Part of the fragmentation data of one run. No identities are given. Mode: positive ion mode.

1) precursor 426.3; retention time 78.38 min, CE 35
135.1=29.9;
163.2=19.2;
255.0=14.8;
342.8=21.3;
359.3=17.2;
391.0=57.9;
403.3=15.1;
405.4=27.4;
408.1=100.0;
409.0=28.5

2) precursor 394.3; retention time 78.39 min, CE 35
148.1=41.0;
179.3=90.0;
193.3=39.6;
314.3=76.2;
331.4=47.7;
337.3=100.0;
341.6=45.2;
352.9=64.5;
365.4=41.2;
377.1=79.2

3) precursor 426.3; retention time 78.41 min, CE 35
141.1=26.9;
195.2=35.2;
323.3=18.0;
339.3=30.4;
357.2=16.1;
373.0=17.8;
390.2=44.0;
407.6=34.5;
408.4=100.0;
409.3=18.6

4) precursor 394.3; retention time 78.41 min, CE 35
241.1=22.8;
323.2=26.8;
341.2=74.7;
352.1=34.0;
353.1=64.4;
358.8=35.9;
363.2=25.7;
365.3=27.9;
376.3=100.0;
377.4=53.7

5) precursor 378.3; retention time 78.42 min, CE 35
147.0=47.8;
151.0=44.0;
167.5=35.1;
249.2=30.7;
250.2=44.1;
288.9=25.8;
337.2=23.6;
343.5=58.2;
360.5=100.0;
361.3=84.3

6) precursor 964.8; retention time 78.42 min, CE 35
317.3=29.6;
614.3=21.9;
833.9=35.4;
843.4=41.2;
852.6=100.0;
918.2=86.3;
947.8=69.0

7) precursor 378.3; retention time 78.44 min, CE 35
136.9=10.7;
149.1=16.0;
216.9=25.1;
243.5=18.5;
315.5=10.8;
337.3=19.9;
343.2=13.3;
359.3=16.1;
360.4=100.0;
361.3=20.2

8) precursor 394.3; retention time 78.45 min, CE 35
251.3=73.9;
319.4=48.6;
332.2=50.2;
353.2=50.1;
359.4=79.3;
363.3=67.6;
376.1=62.5;
376.7=88.7;
377.6=100.0;
394.2=51.1

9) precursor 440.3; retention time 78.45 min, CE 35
113.2=50.7;
227.3=35.4;
277.4=22.8;
328.0=30.6;
357.0=19.6;
370.4=19.6;
387.1=22.4;
404.3=34.9;
409.0=23.7;
422.2=100.0

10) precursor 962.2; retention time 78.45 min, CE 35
281.3=15.7;
697.2=100.0;
827.5=25.5;
919.2=27.2;
933.5=35.3;
942.9=24.0;
944.6=35.6

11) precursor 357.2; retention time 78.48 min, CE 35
122.9=3.0;
234.2=8.4;
245.3=10.0;
263.4=9.6;
269.4=2.9;
271.2=3.4;
307.5=2.8;
315.0=6.6;
337.3=4.8;
339.2=100.0

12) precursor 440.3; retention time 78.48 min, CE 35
133.0=17.5;
261.1=14.8;
280.8=11.8;
293.0=15.3;
353.2=18.2;
360.8=16.8;
376.1=30.1;
404.5=44.4;
421.6=58.0;
422.2=100.0

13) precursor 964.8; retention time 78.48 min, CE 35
567.2=23.9;
845.8=100.0

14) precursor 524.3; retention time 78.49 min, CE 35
234.0=4.6;
297.1=5.5;
414.2=1.4;
460.2=1.8;
483.0=3.3;
507.3=100.0

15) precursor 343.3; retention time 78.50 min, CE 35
247.1=1.4;
307.4=3.0;
325.3=100.0

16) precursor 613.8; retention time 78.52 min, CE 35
308.8=16.8;
327.3=11.2;
401.8=16.0;
446.0=19.4;
492.2=12.2;
499.4=12.1;
564.6=16.2;
578.3=6.5;
595.2=54.5;
596.2=100.0

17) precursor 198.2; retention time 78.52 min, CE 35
69.1=41.5;
78.9=40.1;
83.0=100.0;
97.0=83.0;
107.0=42.5;
121.0=57.1;
139.0=40.9;
140.2=41.3;
177.1=39.1;
179.9=46.1

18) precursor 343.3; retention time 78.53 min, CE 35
269.4=1.1;
284.4=1.1;
307.2=5.1;
325.3=100.0;
326.2=2.3

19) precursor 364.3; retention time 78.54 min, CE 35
123.0=15.3;
137.2=10.4;
163.1=12.0;
237.4=14.6;
277.3=15.8;
288.2=11.2;
323.3=13.5;
328.9=15.6;
343.4=18.5;
346.1=100.0

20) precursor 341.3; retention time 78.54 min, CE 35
121.1=1.5;
135.0=1.4;
161.0=1.6;
172.9=1.7;
183.1=1.0;
245.2=1.9;
247.2=4.8;
305.4=2.3;
323.2=100.0;
341.4=2.4

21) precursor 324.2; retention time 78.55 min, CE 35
268.3=100.0;
288.3=1.0;
296.1=1.2;
306.2=1.4;
309.2=1.2

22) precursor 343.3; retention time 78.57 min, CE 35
247.4=1.1;
325.2=100.0

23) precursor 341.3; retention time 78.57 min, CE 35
135.2=3.0;
163.1=4.7;
203.1=1.6;
245.6=2.3;
247.4=6.4;
281.5=1.5;
299.2=2.3;
305.2=4.5;
323.3=100.0;
324.2=1.6

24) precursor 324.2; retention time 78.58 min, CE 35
212.1=3.3;
268.2=100.0

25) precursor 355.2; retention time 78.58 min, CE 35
172.8=1.6;
221.2=1.6;
225.1=3.5;
306.1=1.9;
313.7=44.1;
319.0=3.8;
327.1=1.9;
331.6=8.1;
337.2=100.0;
338.2=2.0

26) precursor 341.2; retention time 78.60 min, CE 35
135.1=1.3;
161.1=1.5;
175.1=1.3;
183.0=1.2;
217.1=1.9;
247.3=4.3;
299.1=2.2;
305.3=3.1;
312.3=1.3;
323.3=100.0

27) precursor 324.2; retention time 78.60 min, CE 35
212.2=2.7;
268.3=100.0

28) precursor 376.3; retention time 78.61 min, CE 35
169.0=10.5;
225.2=9.4;
237.2=11.0;
265.3=13.1;
269.0=12.5;
283.3=11.8;
312.9=16.7;
341.4=91.0;
358.9=100.0;
367.4=16.4

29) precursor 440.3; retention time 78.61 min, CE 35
161.1=37.5;
329.6=74.9;
390.7=31.4;
399.2=29.3;
404.3=52.6;
405.4=100.0;
410.3=31.4;
422.3=99.5;
423.8=69.8

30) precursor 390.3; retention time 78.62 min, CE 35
165.5=2.0;
315.1=2.5;
323.5=2.1;
337.3=2.9;
341.3=100.0;
355.2=8.1;
359.2=13.7;
371.9=3.3;
372.7=5.0;
373.3=9.6

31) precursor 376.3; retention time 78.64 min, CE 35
118.9=10.7;
183.1=10.7;
233.3=18.8;
327.2=15.1;
340.0=11.3;
341.4=82.1;
345.0=13.4;
358.1=26.6;
359.0=100.0;
376.5=14.0

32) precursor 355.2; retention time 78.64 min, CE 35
179.2=3.1;
189.3=2.6;
197.1=3.6;
295.2=3.3;
296.4=5.9;
313.2=4.6;
313.9=34.3;
319.2=6.2;
331.8=4.7;
337.3=100.0

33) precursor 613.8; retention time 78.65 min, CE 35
236.9=12.5;
283.4=22.9;
321.3=8.1;
380.9=9.7;
409.6=8.8;
492.4=5.5;
567.8=10.7;
596.4=100.0;
597.2=12.7

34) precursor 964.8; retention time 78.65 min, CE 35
335.4=36.3;
660.2=100.0;
661.6=81.2;
918.5=39.9;
954.9=32.6

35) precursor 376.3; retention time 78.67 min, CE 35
159.2=15.2;
269.1=56.4;
323.4=22.9;
327.1=8.0;
332.3=7.2;
341.3=100.0;
359.5=30.4;
363.3=18.7

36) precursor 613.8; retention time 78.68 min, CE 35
340.0=29.9;
357.3=24.8;
397.2=27.9;
483.4=17.4;
485.6=16.4;
555.7=19.8;
560.9=23.7;
569.0=21.1;
595.5=100.0;
596.4=61.4

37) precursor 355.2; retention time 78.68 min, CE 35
193.1=2.9;
225.1=4.5;
285.2=2.5;
311.3=2.9;
313.8=33.3;
319.2=3.9;
327.2=3.1;
331.5=3.9;
337.3=100.0;
338.2=4.6

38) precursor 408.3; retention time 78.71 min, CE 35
153.0=30.0;
245.4=25.7;
273.5=18.3;
341.4=49.6;
355.5=16.7;
367.3=21.3;
373.1=28.9;
389.8=21.6;
390.5=100.0;
391.4=16.7

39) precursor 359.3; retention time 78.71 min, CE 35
173.1=10.5;
271.1=13.7;
275.3=13.6;
289.1=8.6;
310.9=10.8;
312.3=17.8;
325.0=15.3;
328.8=9.5;
342.2=100.0;
343.1=20.2

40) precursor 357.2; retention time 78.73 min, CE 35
135.1=2.0;
150.9=2.0;
163.2=2.1;
247.2=4.7;
251.3=11.8;
265.3=3.8;
310.1=2.5;
315.3=2.6;
341.3=100.0;
342.2=2.8

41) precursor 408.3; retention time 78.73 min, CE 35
239.6=83.2;
245.1=51.6;
247.1=49.4;
267.9=34.6;
278.1=44.3;
359.7=45.1;
367.3=100.0;
373.1=67.6;
390.5=83.2;
391.1=59.1

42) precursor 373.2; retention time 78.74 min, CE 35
265.3=10.4;
269.3=14.9;
279.2=18.6;
281.4=9.6;
311.1=6.9;
319.2=10.5;
337.2=10.4;
354.5=12.4;
355.2=100.0;
356.1=8.5

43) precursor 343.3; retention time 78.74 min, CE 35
198.1=6.2;
260.0=4.5;
267.5=5.3;
281.2=10.3;
295.3=3.3;
309.0=10.7;
313.2=3.5;
326.3=100.0;
327.0=30.6;
327.6=6.0

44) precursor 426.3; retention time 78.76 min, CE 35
117.2=5.7;
179.0=11.6;
195.0=17.3;
223.3=7.3;
245.4=10.4;
339.2=9.4;
357.4=25.2;
390.2=8.2;
408.2=100.0;
409.2=17.1

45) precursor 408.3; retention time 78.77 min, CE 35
173.2=16.2;
265.2=19.9;
323.4=40.6;
337.6=15.8;
346.5=15.8;
372.5=37.6;
373.3=44.9;
389.9=40.8;
390.6=100.0;
391.3=38.4

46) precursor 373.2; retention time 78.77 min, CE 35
116.9=8.8;
203.1=10.6;
230.1=9.6;
245.3=21.5;
279.2=15.8;
281.5=16.3;
303.3=11.5;
311.4=20.5;
337.3=11.3;
355.2=100.0

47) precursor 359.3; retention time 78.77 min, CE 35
193.3=18.4;
252.3=11.1;
275.2=24.2;
311.1=31.6;
312.5=22.2;
324.4=14.1;
329.2=13.1;
341.7=51.8;
342.4=100.0;
343.2=19.2

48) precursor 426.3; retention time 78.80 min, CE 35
233.3=19.6;
240.4=21.2;
375.0=18.6;
376.8=27.9;
380.4=22.8;
390.7=19.4;
398.9=21.9;
407.2=30.6;
408.2=100.0;
409.3=19.2

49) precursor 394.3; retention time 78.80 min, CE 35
183.3=14.7;
283.4=15.2;
294.3=24.3;
306.2=17.1;
341.3=88.5;
350.1=15.0;
353.1=22.8;
376.2=100.0;
377.2=84.7;
383.4=16.9

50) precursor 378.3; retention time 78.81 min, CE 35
122.8=20.2;
137.4=24.1;
175.1=20.3;
183.3=18.9;
223.3=35.1;
320.4=21.3;
329.3=28.6;
359.6=55.2;
360.3=95.0;
361.0=100.0

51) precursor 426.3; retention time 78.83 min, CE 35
243.1=18.6;
297.0=18.3;
327.3=17.2;
337.5=17.1;
340.1=24.3;
385.2=18.2;
397.2=22.9;
407.7=100.0;
408.4=97.9;
409.4=18.7

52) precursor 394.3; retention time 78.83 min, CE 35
135.0=18.1;
154.8=28.8;
209.2=72.8;
291.2=44.8;
300.1=19.5;
320.7=11.6;
341.4=84.0;
363.0=46.5;
376.4=20.9;
377.2=100.0

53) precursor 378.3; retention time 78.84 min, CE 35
137.2=100.0;
142.8=36.4;
145.2=36.3;
151.0=76.7;
227.1=22.8;
278.3=36.4;
297.2=28.2;
337.4=33.6;
346.9=51.2

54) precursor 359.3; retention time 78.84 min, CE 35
235.1=14.2;
251.2=20.0;
265.1=10.7;
266.2=12.0;
275.4=10.7;
310.8=21.7;
312.5=35.3;
341.7=33.3;
342.4=100.0;
343.1=22.8

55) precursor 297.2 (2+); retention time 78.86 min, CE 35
153.0=3.4;
197.2=4.5;
203.2=2.2;
225.2=2.0;
237.3=2.4;
239.1=6.4;
253.3=2.1;
261.1=9.1;
279.2=100.0;
279.8=2.2

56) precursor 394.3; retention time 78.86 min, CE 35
151.2=12.8;
247.1=16.2;
271.1=14.4;
331.0=90.4;
341.4=100.0;
343.4=16.1;
349.4=13.7;
358.1=13.2;
376.2=50.9;
377.3=97.1

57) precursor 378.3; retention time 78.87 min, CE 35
193.3=20.8;
241.3=16.1;
261.2=28.4;
300.6=18.2;
336.6=27.9;
343.3=77.2;
348.5=16.3;
358.2=24.9;
360.2=99.9;
361.1=100.0

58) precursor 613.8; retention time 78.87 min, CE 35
327.1=19.6;
345.4=11.9;
355.3=22.9;
358.4=55.2;
395.5=24.9;
508.3=17.1;
565.1=36.5;
596.2=100.0

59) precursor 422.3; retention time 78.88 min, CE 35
136.9=21.9;
195.1=27.8;
265.2=86.1;
277.0=23.0;
337.1=31.2;
355.3=64.4;
371.2=21.7;
386.6=21.9;
404.0=68.2;
405.0=100.0

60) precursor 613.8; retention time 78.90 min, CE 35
346.1=15.6;
399.2=15.2;
415.4=24.5;
439.2=29.7;
455.4=17.4;
489.9=19.8;
557.2=16.6;
583.3=24.3;
595.9=100.0;
596.6=38.9

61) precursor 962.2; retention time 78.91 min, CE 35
511.9=100.0

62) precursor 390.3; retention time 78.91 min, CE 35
195.1=2.0;
283.5=2.7;
323.4=5.1;
337.5=4.0;
341.3=100.0;
346.3=2.4;
355.2=9.9;
359.1=19.0;
372.6=8.9;
373.3=3.4

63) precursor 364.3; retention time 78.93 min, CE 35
123.0=22.7;
127.1=58.0;
159.2=25.4;
195.3=25.1;
222.5=23.5;
315.3=29.0;
328.2=25.3;
346.3=100.0;
347.2=48.8;
355.4=39.8

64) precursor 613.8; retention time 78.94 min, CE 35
210.9=43.9;
264.9=60.4;
383.2=50.1;
390.5=24.0;
424.5=80.9;
452.0=20.2;
493.4=95.6;
576.5=62.5;
595.0=65.2;
596.4=100.0

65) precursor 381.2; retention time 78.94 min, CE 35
208.1=4.4;
263.4=10.2;
295.2=15.2;
308.2=8.3;
339.2=5.8;
344.0=3.7;
363.4=100.0;
364.3=4.7;
369.3=15.6;
371.5=11.2

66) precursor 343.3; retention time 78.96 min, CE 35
294.2=1.4;
307.1=2.5;
325.3=100.0

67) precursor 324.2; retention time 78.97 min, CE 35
212.2=3.0;
268.2=100.0

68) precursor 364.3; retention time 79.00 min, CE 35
147.0=24.1;
155.2=15.8;
157.0=20.5;
165.2=20.4;
169.1=12.5;
249.0=21.0;
320.2=13.0;
329.0=14.0;
346.2=100.0;
347.3=19.0

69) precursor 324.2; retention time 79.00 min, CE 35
212.1=2.8;
268.2=100.0;
315.2=1.2

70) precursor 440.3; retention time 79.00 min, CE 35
175.0=48.2;
230.5=51.6;
285.4=100.0;
339.5=23.2;
346.3=60.0;
387.2=30.8;
408.6=93.3;
421.3=18.9;
423.4=35.0

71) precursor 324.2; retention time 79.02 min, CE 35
212.2=3.2;
268.2=100.0

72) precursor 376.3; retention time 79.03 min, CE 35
198.7=18.8;
280.5=36.1;
305.6=23.5;
309.0=22.6;
316.5=41.4;
327.3=34.7;
340.3=23.1;
341.3=93.2;
358.1=41.2;
359.0=100.0

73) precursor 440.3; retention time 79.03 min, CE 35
185.0=37.3;
263.1=30.3;
276.9=32.4;
339.5=28.2;
346.1=35.6;
353.2=51.1;
394.4=25.2;
421.7=100.0;
422.4=87.8;
423.2=51.1

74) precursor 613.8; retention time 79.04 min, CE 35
351.2=17.3;
371.2=18.6;
397.4=45.5;
518.6=22.7;
533.6=9.3;
572.0=5.6;
586.1=9.8;
595.5=30.7;
596.4=100.0;
597.5=14.8

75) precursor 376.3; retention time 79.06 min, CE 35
129.1=16.5;
158.0=8.4;
171.3=8.6;
270.2=8.9;
312.7=12.8;
334.7=9.4;
341.2=100.0;
348.5=11.0;
358.3=69.1;
359.0=90.5

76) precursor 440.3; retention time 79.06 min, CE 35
215.2=19.6;
277.4=13.8;
353.4=15.1;
387.3=16.9;
391.0=38.5;
395.9=19.6;
396.6=17.4;
397.5=11.2;
409.3=20.1;
421.8=100.0

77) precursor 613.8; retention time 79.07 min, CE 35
265.4=6.4;
313.1=23.9;
317.3=6.5;
375.2=6.7;
429.3=21.6;
442.5=15.6;
463.2=11.1;
484.6=9.9;
577.7=31.0;
596.3=100.0

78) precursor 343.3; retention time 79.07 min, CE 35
265.9=1.2;
295.2=5.9;
299.3=1.0;
308.3=1.8;
309.1=1.4;
313.1=10.2;
325.3=8.7;
326.3=100.0;
327.2=3.4

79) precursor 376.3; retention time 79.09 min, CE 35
151.5=19.9;
191.2=17.3;
249.7=18.4;
305.5=16.4;
327.1=17.4;
341.3=100.0;
345.1=33.2;
358.5=92.1;
359.3=70.4;
367.3=15.8

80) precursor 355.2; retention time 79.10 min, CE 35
131.1=1.8;
149.0=2.0;
197.2=2.4;
225.1=3.9;
229.1=3.0;
261.5=2.7;
267.2=1.7;
313.8=53.1;
331.6=4.2;
337.3=100.0

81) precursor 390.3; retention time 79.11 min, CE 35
323.3=4.7;
327.4=1.4;
341.3=100.0;
349.1=2.2;
354.6=1.2;
355.3=5.0;
358.9=20.2;
372.2=3.5;
373.1=5.3;
380.9=1.8

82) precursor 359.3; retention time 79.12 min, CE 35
134.8=1.6;
244.9=1.9;
247.2=2.5;
251.3=18.7;
265.3=9.7;
297.1=1.9;
300.3=1.6;
315.1=2.8;
341.3=100.0;
350.6=1.3

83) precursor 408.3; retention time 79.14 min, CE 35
249.4=14.0;
274.4=28.0;
301.8=15.6;
323.3=34.8;
327.3=16.4;
337.1=30.6;
359.0=19.4;
373.0=28.2;
390.3=100.0;
391.1=27.9

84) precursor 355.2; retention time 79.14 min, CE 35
157.4=3.6;
225.0=4.5;
227.1=2.3;
261.3=3.7;
297.3=3.6;
313.4=7.2;
314.0=26.4;
331.3=4.9;
337.2=100.0;
346.0=3.7

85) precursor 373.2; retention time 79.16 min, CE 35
171.0=10.9;
196.9=10.9;
257.1=10.1;
265.3=29.0;
279.4=26.9;
281.2=26.9;
283.4=86.7;
284.3=13.9;
354.6=38.2;
355.3=100.0

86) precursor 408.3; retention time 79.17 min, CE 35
183.1=17.6;
267.3=27.5;
271.6=15.2;
327.3=20.8;
340.9=24.6;
359.3=41.5;
372.4=23.5;
390.4=100.0;
391.3=40.1;
398.9=13.9

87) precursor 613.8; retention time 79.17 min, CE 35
235.0=8.8;
415.4=9.8;
509.2=8.8;
559.4=16.4;
567.0=26.3;
570.4=18.0;
590.9=10.0;
595.1=9.2;
596.3=100.0;
597.1=34.7

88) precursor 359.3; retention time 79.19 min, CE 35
247.2=5.9;
251.4=11.3;
253.6=1.3;
265.3=10.8;
270.7=1.5;
291.2=1.8;
323.1=1.9;
328.2=2.8;
341.2=100.0;
350.0=1.6

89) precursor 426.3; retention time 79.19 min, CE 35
193.2=41.7;
281.3=26.6;
323.2=23.6;
332.3=44.0;
339.2=40.2;
366.3=30.9;
376.9=25.2;
382.2=32.4;
390.6=72.3;
408.1=100.0

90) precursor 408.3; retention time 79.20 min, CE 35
244.9=13.9;
271.3=22.6;
285.4=9.3;
313.0=10.6;
323.5=14.5;
337.3=9.7;
341.3=36.9;
355.1=13.0;
390.4=100.0;
391.4=28.4

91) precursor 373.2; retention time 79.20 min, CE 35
173.2=12.4;
265.2=13.1;
279.3=16.1;
281.3=27.2;
283.2=55.6;
284.3=15.4;
309.0=12.7;
337.6=15.1;
355.1=100.0;
355.9=11.6

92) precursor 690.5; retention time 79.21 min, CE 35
627.6=100.0

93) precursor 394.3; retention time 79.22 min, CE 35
213.1=34.8;
319.4=43.6;
323.5=79.9;
341.4=100.0;
345.3=39.3;
348.5=48.2;
353.2=69.4;
357.2=79.3;
376.2=57.5;
377.3=58.3

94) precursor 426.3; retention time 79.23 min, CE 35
243.1=10.1;
263.2=18.7;
291.5=12.8;
303.1=17.5;
335.0=9.1;
358.6=26.8;
384.8=49.3;
408.1=100.0;
409.2=28.7;
423.1=23.5

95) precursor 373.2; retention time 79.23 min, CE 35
177.2=13.1;
197.2=4.8;
237.1=3.1;
243.0=3.8;
264.6=2.5;
283.3=92.2;
295.3=5.1;
337.6=4.6;
342.2=10.5;
355.3=100.0

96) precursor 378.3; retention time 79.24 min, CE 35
113.1=21.2;
136.1=16.9;
182.8=15.6;
224.9=12.1;
245.3=14.8;
309.2=14.2;
343.2=12.9;
355.7=17.2;
360.2=84.2;
361.1=100.0

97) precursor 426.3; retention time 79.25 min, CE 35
208.0=11.1;
299.2=12.6;
340.4=35.1;
356.6=13.4;
377.2=14.4;
384.9=12.0;
390.3=11.5;
391.2=18.8;
408.1=100.0;
409.2=25.4

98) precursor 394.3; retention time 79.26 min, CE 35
271.3=25.0;
285.2=24.3;
292.2=23.5;
323.7=43.9;
341.2=52.8;
348.5=29.3;
358.2=34.0;
359.1=19.0;
376.4=90.6;
377.4=100.0

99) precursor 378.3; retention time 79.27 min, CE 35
136.7=14.0;
141.1=13.4;
221.5=9.8;
317.3=11.4;
341.2=11.2;
343.1=40.6;
347.1=14.6;
360.2=100.0;
361.1=65.9;
369.3=18.1

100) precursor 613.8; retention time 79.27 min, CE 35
189.1=15.6;
415.4=20.3;
492.3=23.2;
555.6=19.5;
564.4=16.9;
579.7=25.3;
595.8=43.7;
596.4=100.0;
597.3=19.7;
613.8=33.7

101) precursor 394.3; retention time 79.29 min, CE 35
245.0=20.0;
323.3=24.2;
341.4=74.8;
350.2=33.3;
353.2=16.1;
360.1=20.6;
362.0=33.3;
363.1=21.7;
376.4=45.8;
377.4=100.0

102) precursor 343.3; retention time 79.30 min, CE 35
133.0=1.5;
248.3=1.8;
269.4=1.8;
295.2=6.4;
308.2=3.2;
309.1=1.8;
313.2=8.1;
325.5=20.6;
326.3=100.0;
327.3=5.9

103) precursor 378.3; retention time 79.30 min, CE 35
145.1=23.3;
151.1=34.1;
155.1=21.2;
289.0=20.8;
332.1=40.5;
342.3=20.0;
343.2=25.5;
360.1=100.0;
361.3=34.3;
369.8=41.5

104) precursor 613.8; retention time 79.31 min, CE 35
313.3=22.6;
341.2=20.8;
371.2=29.1;
391.0=32.8;
477.0=19.6;
539.7=37.7;
577.9=44.0;
585.0=12.9;
593.0=25.6;
596.4=100.0

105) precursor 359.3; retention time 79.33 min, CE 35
197.2=6.7;
207.1=8.1;
266.1=8.7;
275.3=20.9;
311.1=11.6;
312.3=8.2;
324.8=11.5;
341.7=25.7;
342.3=100.0;
343.0=10.2

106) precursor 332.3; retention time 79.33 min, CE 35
181.0=42.6;
191.4=53.7;
252.0=15.7;
252.8=21.3;
278.7=22.9;
283.1=41.0;
296.6=31.4;
301.4=67.3;
315.2=25.2;
323.3=100.0

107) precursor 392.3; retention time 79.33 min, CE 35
115.2=13.8;
149.0=19.5;
150.0=25.9;
166.9=61.4;
176.0=17.4;
280.0=30.8;
343.0=100.0;
357.3=15.9;
374.2=71.9;
375.3=24.7

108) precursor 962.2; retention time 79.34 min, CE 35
421.3=25.2;
609.3=14.8;
752.5=46.8;
821.3=47.4;
857.1=21.9;
929.4=43.9;
943.9=100.0

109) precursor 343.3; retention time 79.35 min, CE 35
307.3=3.1;
325.3=100.0

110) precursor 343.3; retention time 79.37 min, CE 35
147.1=1.3;
154.9=1.6;
231.0=1.6;
255.3=1.5;
295.3=3.6;
301.4=1.7;
308.3=5.1;
313.3=7.9;
326.3=100.0;
327.2=9.0

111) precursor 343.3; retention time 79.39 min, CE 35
307.3=2.4;
325.3=100.0

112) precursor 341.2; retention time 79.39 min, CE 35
120.9=3.0;
123.0=2.7;
135.1=2.3;
175.2=3.0;
223.4=1.7;
247.2=4.9;
299.3=1.7;
305.4=4.1;
323.4=100.0;
341.2=2.7

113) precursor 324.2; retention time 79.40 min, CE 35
212.1=2.9;
268.2=100.0

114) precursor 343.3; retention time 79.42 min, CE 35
307.2=2.5;
325.3=100.0

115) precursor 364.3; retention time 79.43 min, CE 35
123.2=27.6;
151.2=17.5;
257.0=22.2;
322.2=19.2;
323.2=36.3;
329.0=22.6;
346.0=100.0;
347.1=57.7;
349.0=21.0;
355.3=17.0

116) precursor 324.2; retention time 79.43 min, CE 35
212.1=2.5;
268.2=100.0;
306.3=1.1

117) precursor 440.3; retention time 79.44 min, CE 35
149.1=13.3;
175.1=7.5;
185.0=21.0;
217.9=25.0;
245.3=10.4;
329.7=14.1;
366.0=28.6;
380.4=12.3;
422.5=100.0

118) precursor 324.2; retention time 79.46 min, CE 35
212.1=2.8;
268.1=100.0

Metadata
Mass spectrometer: LTQ-FT (Thermo Fisher Scientific)
This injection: a blank or control run
Project: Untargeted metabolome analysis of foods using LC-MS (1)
